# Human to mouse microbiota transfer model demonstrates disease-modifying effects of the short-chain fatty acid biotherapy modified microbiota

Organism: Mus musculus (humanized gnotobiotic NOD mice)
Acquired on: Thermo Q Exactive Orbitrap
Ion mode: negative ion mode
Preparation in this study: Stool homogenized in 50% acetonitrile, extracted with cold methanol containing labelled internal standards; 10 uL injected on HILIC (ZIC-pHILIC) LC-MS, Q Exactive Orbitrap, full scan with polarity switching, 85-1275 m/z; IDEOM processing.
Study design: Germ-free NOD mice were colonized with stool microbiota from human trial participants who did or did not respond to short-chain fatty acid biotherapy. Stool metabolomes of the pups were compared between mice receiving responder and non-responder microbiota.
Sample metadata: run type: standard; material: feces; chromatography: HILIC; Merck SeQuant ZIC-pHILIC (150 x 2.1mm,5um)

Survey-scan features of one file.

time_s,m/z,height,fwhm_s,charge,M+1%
765,364.8731,4.5e5,217,-,-
766,450.8420,2.9e5,205,-,-
768,470.8365,1.5e5,147,-,-
772,291.8953,5.4e5,281,-,-
774,336.8878,1.6e5,108,-,-
776,397.8592,4.2e5,216,-,-
776,503.8233,1.7e5,123,-,-
778,126.9049,2.4e5,22,-,-
780,389.8733,1.5e5,139,-,-
781,344.8770,5.3e5,262,-,-
783,523.8190,1.5e5,120,-,-
797,135.0299,3.0e5,13,-,-
803,258.9091,1.8e5,291,-,-
804,500.8154,3.7e5,301,-,-
817,467.8286,1.4e5,151,-,-
819,193.0716,1.6e5,13,-,-
820,606.7795,1.9e5,288,1,17
824,115.0037,2.5e5,14,-,-
827,434.8426,3.3e5,345,1,11
834,102.0559,4.4e5,15,1,6
843,98.9668,2.6e5,96,-,-
853,179.0560,2.8e5,25,1,8
864,173.0454,1.2e6,15,1,9
871,96.9697,7.4e5,424,-,-
871,98.9668,3.2e5,234,-,-
871,145.0506,1.9e5,60,-,-
871,238.9130,1.8e5,316,-,-
872,487.3054,6.5e5,394,-,-
877,121.0295,2.4e5,21,-,-
878,165.0192,9.4e5,16,1,11
878,328.8789,6.0e5,443,1,6
878,394.8504,6.0e5,465,-,-
882,341.8684,3.0e5,200,-,-
884,288.8861,4.5e5,313,-,-
886,352.8635,1.7e5,348,-,-
886,447.8327,1.6e5,179,1,15
886,414.8464,1.8e5,163,-,-
888,361.8650,2.6e5,184,-,-
889,246.9299,1.5e5,371,-,-
896,308.8826,2.6e5,300,-,-
899,262.9073,4.4e5,342,-,-
905,247.9115,1.4e5,270,-,-
906,131.0349,7.9e6,12,1,5
906,87.0450,2.1e5,12,-,-
908,341.1087,1.6e5,15,1,19
911,306.8974,1.5e5,358,-,-
941,117.0193,2.3e5,16,-,-
958,286.0786,5.0e5,100,-,-
958,488.3086,1.8e5,365,-,-
973,118.0510,1.1e6,14,1,5
985,103.0036,2.1e5,16,-,-
989,116.9595,5.3e5,236,-,-
990,259.0224,4.7e5,20,1,7
999,160.9493,3.9e5,229,-,-
1001,191.0197,1.2e6,23,1,7
1002,147.0299,6.1e5,23,-,-
1003,129.0193,4.2e5,24,1,5
1003,209.0302,3.7e5,24,1,8
1006,172.9170,1.5e5,200,-,-
1019,344.8530,2.1e5,220,-,-
1025,94.9805,3.2e6,783,-,-
1027,410.8244,2.2e5,227,-,-
1032,222.9148,7.9e5,378,-,-
1033,244.9053,2.3e5,243,-,-
1037,349.8554,1.4e5,208,-,-
1050,388.8330,1.6e5,183,-,-
1054,256.8901,1.9e5,225,-,-
1061,172.9578,5.6e5,233,-,-
1063,358.8561,1.5e5,235,-,-
1069,235.9045,3.1e5,262,-,-
1070,255.9007,2.9e5,271,-,-
1071,338.8599,1.9e5,129,-,-
1071,180.9581,1.7e5,360,-,-
1074,285.8781,1.7e5,153,-,-
1082,202.9186,1.4e5,234,-,-
1089,305.8740,1.5e5,175,-,-
1112,96.9696,5.0e5,11,-,-
1113,264.8989,1.8e5,173,-,-
1116,324.8532,1.8e5,189,-,-
1122,396.7867,1.6e5,22,-,-
1123,158.9345,5.8e5,61,-,-
1124,216.9093,6.7e5,21,-,-
1124,98.9559,4.0e5,27,-,-
1124,374.8049,1.4e5,21,-,-
1125,336.8599,1.6e5,20,-,-
1125,136.9400,1.6e5,34,-,-
1126,96.9600,8.2e6,29,-,-
1126,118.9420,1.9e6,36,-,-
1126,260.8731,4.4e5,29,1,6
1126,136.9526,1.6e5,34,-,-
1127,194.9275,5.6e5,17,-,-
1127,192.9101,3.7e5,59,-,-
1127,238.8913,2.7e5,35,-,-
1127,180.9425,2.2e5,35,-,-
1127,380.8226,1.7e5,30,-,-
1129,152.9176,7.2e5,37,-,-
1129,254.8557,2.4e5,25,-,-
1129,294.8488,2.0e5,28,-,-
1131,96.9695,5.7e5,19,-,-
1132,98.9668,2.1e5,47,-,-
1134,224.9063,3.9e5,93,-,-
1134,258.8817,2.9e5,92,-,-
1139,96.9695,5.0e5,10,-,-
1150,364.8470,1.5e5,178,-,-
1158,98.9668,1.8e5,6,-,-
1167,327.0875,2.3e5,18,1,28
1168,228.9318,3.0e5,124,-,-
1169,96.9697,5.0e5,29,-,-
1169,514.3251,4.8e5,85,-,-
1170,98.9668,2.0e5,12,-,-
1171,487.3058,2.7e5,84,1,29
1176,96.9697,5.4e5,11,-,-
1178,146.9660,1.4e5,89,-,-
1191,96.9697,5.1e5,14,-,-
1194,262.9073,3.3e5,486,-,-
1206,96.9697,5.3e5,7,-,-
1209,288.8865,2.7e5,217,-,-
1211,96.9697,5.4e5,9,-,-
1213,328.8791,3.4e5,256,-,-
1213,394.8504,2.1e5,164,-,-
1213,308.8828,1.5e5,112,-,-
1218,222.9149,7.3e5,490,-,-
1220,96.9696,4.8e5,4,-,-
1229,338.8599,1.7e5,256,-,-
1232,96.9697,5.6e5,18,-,-
1232,180.9581,1.7e5,378,-,-
1242,235.9046,2.9e5,365,-,-
1251,96.9696,5.2e5,6,-,-
1254,96.9696,5.0e5,7,-,-
1259,255.9008,2.4e5,265,-,-
1262,96.9696,4.7e5,5,-,-
1268,202.9185,1.7e5,359,-,-
1288,338.9886,3.0e5,113,-,-
1289,335.8513,1.8e5,389,2,20
1290,195.9057,1.5e5,33,-,-
1290,188.9542,1.5e5,420,1,17
1291,388.8333,1.9e5,450,-,-
1293,285.8781,2.2e5,433,-,-
1298,90.9713,3.8e6,357,-,-
1298,116.9285,1.9e6,37,-,-
1298,244.9038,2.1e5,462,-,-
1299,194.9057,8.3e5,38,-,-
1299,252.8922,2.7e5,409,-,-
1299,140.9656,2.2e5,492,-,-
1299,305.8742,2.1e5,273,-,-
1300,117.9286,2.2e5,37,-,-
1300,327.8629,1.4e5,398,-,-
1301,134.8946,2.9e5,44,-,-
1304,322.8616,2.2e5,425,-,-
1308,362.8545,1.5e5,455,-,-
1311,355.8476,1.4e5,263,-,-
1323,232.8960,2.8e5,388,-,-
1344,96.9696,6.7e5,86,-,-
1352,96.9600,6.8e5,245,-,-
1353,96.9696,6.4e5,4,-,-
1364,96.9696,6.9e5,44,-,-
1414,96.9696,6.0e5,27,-,-
1453,96.9696,6.0e5,89,-,-
1491,106.0410,1.8e5,113,-,-
1558,164.9393,4.3e5,362,-,-
1558,148.9618,3.3e5,386,-,-
1564,190.9186,4.1e5,379,-,-
1572,256.8903,4.4e5,410,1,6
1576,118.9662,1.5e5,282,-,-
1583,90.9713,4.2e6,129,-,-
1585,134.9611,5.6e5,429,-,-
1596,156.9431,1.7e6,491,-,-
1598,302.8657,1.7e5,352,-,-
1614,99.0199,1.6e5,87,-,-
1615,90.9713,3.9e6,18,-,-
1616,296.8840,2.2e5,368,-,-
1622,100.0039,1.4e5,15,-,-
1624,96.9772,2.4e5,4,-,-
1625,146.9659,1.4e6,7,-,-
1625,167.9316,7.6e5,7,-,-
1625,169.9287,2.4e5,7,-,-
1625,140.9192,1.6e5,14,-,-
1625,142.9171,1.4e5,16,-,-
1626,100.0039,1.5e5,6,-,-
1626,168.9486,2.4e5,11,-,-
1627,293.1758,2.3e6,12,1,21
1627,236.1052,7.5e5,10,1,14
1627,114.0195,1.9e5,37,-,-
1627,190.8945,1.6e5,7,-,-
1628,96.9696,1.9e6,12,-,-
1628,98.9667,7.3e5,10,-,-
1628,188.8974,2.7e5,7,-,-
1628,96.0090,1.6e5,24,-,-
1628,141.0305,1.4e5,14,-,-
1629,235.9534,1.7e6,10,-,-
1629,208.9345,1.2e6,8,-,-
1629,313.9307,5.6e5,9,1,18
1629,210.9314,4.6e5,8,-,-
1629,232.9246,4.2e5,8,-,-
1629,111.0199,3.6e5,13,-,-
1629,286.9118,3.5e5,7,-,-
1629,171.1389,2.7e5,10,-,-
1629,150.9380,2.0e5,11,-,-
1629,277.1807,1.9e5,15,1,28
1629,236.9528,1.8e5,9,-,-
